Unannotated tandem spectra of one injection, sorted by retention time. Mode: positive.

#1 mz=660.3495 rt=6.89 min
466.223	6
524.268	6
660.351	999

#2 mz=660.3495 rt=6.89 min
58.963	11
134.088	22
141.052	11
307.151	21
367.116	24
510.271	5
524.282	16
525.272	14
556.273	10
643.356	13
660.350	999

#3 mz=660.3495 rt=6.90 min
73.027	218
169.100	40
170.100	92
177.103	89
179.082	207
317.129	175
364.157	168
378.169	269
484.280	184
525.271	87
555.251	173
660.348	999

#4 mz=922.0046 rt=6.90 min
477.261	44
710.293	44
766.456	69
844.709	177
869.513	53
922.008	999

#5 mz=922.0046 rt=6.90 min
187.131	127
231.912	228
414.118	64
633.639	102
673.649	51
789.995	149
877.563	38
922.005	999

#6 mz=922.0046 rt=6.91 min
166.023	99
234.962	121
248.998	102
299.929	222
321.924	406
331.271	190
363.938	199
408.185	145
409.398	121
492.951	214
567.163	143
638.963	304
657.976	282
677.979	380
679.968	264
698.960	214
751.857	212
764.429	84
789.986	420
896.547	26
922.006	999

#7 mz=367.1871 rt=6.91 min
120.081	203
149.129	61
250.911	136
253.161	89
294.137	104
352.157	20
367.191	999

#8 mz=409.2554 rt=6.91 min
83.085	118
123.079	248
181.119	49
280.159	318
292.157	587
307.183	238
323.106	472
366.162	186
409.254	999

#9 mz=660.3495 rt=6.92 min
124.079	41
389.869	13
453.805	25
604.230	27
658.361	24
660.350	999

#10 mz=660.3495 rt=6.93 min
64.977	45
69.069	123
80.055	152
80.066	29
121.099	69
169.096	385
214.245	109
290.145	118
384.254	90
392.121	80
481.267	142
660.345	999

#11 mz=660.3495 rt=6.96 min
80.948	16
463.204	26
481.777	23
616.145	21
620.898	6
633.303	24
642.152	19
660.349	999

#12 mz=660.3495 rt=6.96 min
107.084	120
117.090	28
125.058	24
162.923	30
255.117	46
379.182	23
388.873	17
431.241	62
524.284	40
613.506	57
644.346	14
660.350	999

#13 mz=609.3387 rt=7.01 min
102.067	31
136.048	23
181.084	33
182.083	57
195.096	34
251.198	30
275.162	26
279.117	29
321.164	27
339.157	26
365.190	80
366.192	54
389.203	40
408.227	24
417.229	63
426.229	39
428.202	26
455.274	27
487.262	31
495.273	68
496.272	42
510.319	25
513.276	43
515.286	32
523.267	27
524.268	59
531.291	523
532.296	302
533.300	59
551.289	39
565.311	82
567.295	73
568.294	47
573.312	29
591.330	48
609.340	999

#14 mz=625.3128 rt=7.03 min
70.064	781
123.042	999
205.078	590
311.094	329
408.136	259
501.253	99
597.337	667
608.194	783
609.289	628
609.458	459
609.897	156

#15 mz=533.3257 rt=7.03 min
79.054	999
112.091	91
121.099	128
127.077	131
155.087	129
167.104	300
171.049	138
184.077	91
225.165	968
261.159	699
271.173	158
279.142	344
281.149	586
283.168	751
291.177	405
311.202	304
319.111	140
323.177	231
324.259	280
365.213	225
385.141	479
402.239	88
411.266	94
429.239	420
437.249	432
487.143	303
497.300	401
511.183	358
515.309	159
516.413	554
533.322	226

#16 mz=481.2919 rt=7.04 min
258.177	30
344.825	18
405.731	9
420.792	6
435.198	11
441.798	14
465.256	16
481.292	999

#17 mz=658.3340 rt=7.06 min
133.087	61
211.133	73
272.229	70
456.862	27
658.330	999

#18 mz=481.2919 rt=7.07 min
165.064	175
184.077	92
203.137	66
226.115	19
231.100	86
285.107	87
299.127	45
317.138	53
451.286	49
481.293	999

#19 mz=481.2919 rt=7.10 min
90.977	5
103.040	7
154.085	10
183.062	8
318.169	20
329.153	11
386.924	7
463.106	13
481.291	999

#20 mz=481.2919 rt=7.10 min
123.937	19
135.089	258
399.269	103
405.269	53
481.290	999

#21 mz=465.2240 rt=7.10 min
155.065	36
249.163	22
314.982	87
315.021	13
336.187	14
393.083	70
403.228	83
403.274	7
421.228	42
432.209	21
447.214	70
448.271	18
465.222	999

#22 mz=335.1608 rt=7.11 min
320.129	445
335.158	999

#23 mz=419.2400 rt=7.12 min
173.042	107
282.907	22
290.160	40
313.179	62
336.716	95
401.208	51
404.201	58
419.241	999

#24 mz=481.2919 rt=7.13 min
64.976	109
100.108	101
175.025	313
186.921	180
301.336	32
347.178	126
410.182	31
481.295	999

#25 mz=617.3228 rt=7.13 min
177.938	14
293.119	67
471.383	73
487.406	29
493.229	30
514.191	36
550.259	15
562.208	23
577.181	54
593.328	14
617.322	999

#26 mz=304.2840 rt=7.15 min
57.070	735
74.058	791
85.102	542
88.074	64
184.072	707
235.879	562
242.246	297
249.185	127
256.263	999
259.848	47
304.287	585

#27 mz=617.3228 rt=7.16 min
134.046	67
156.904	27
487.406	31
488.406	11
507.183	25
519.267	24
550.259	58
585.358	13
597.888	21
599.314	28
599.362	10
617.322	999

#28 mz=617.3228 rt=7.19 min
146.090	254
220.133	97
220.162	10
455.733	22
477.300	111
487.403	34
488.414	33
551.275	37
552.799	129
577.004	29
603.392	68
617.321	999

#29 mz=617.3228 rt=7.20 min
71.048	381
89.060	216
132.102	252
175.121	186
184.071	210
233.224	247
266.882	45
389.319	72
392.197	75
408.158	112
458.348	38
469.259	53
487.270	31
491.258	61
497.324	120
507.279	122
532.943	117
589.283	143
599.305	351
600.307	285
601.312	149
617.318	999

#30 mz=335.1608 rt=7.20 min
110.058	245
259.107	138
290.868	387
335.162	999

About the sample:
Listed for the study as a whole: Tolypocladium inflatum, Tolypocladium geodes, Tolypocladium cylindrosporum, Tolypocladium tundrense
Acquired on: 6545 Q-TOF LC/MS
Preparation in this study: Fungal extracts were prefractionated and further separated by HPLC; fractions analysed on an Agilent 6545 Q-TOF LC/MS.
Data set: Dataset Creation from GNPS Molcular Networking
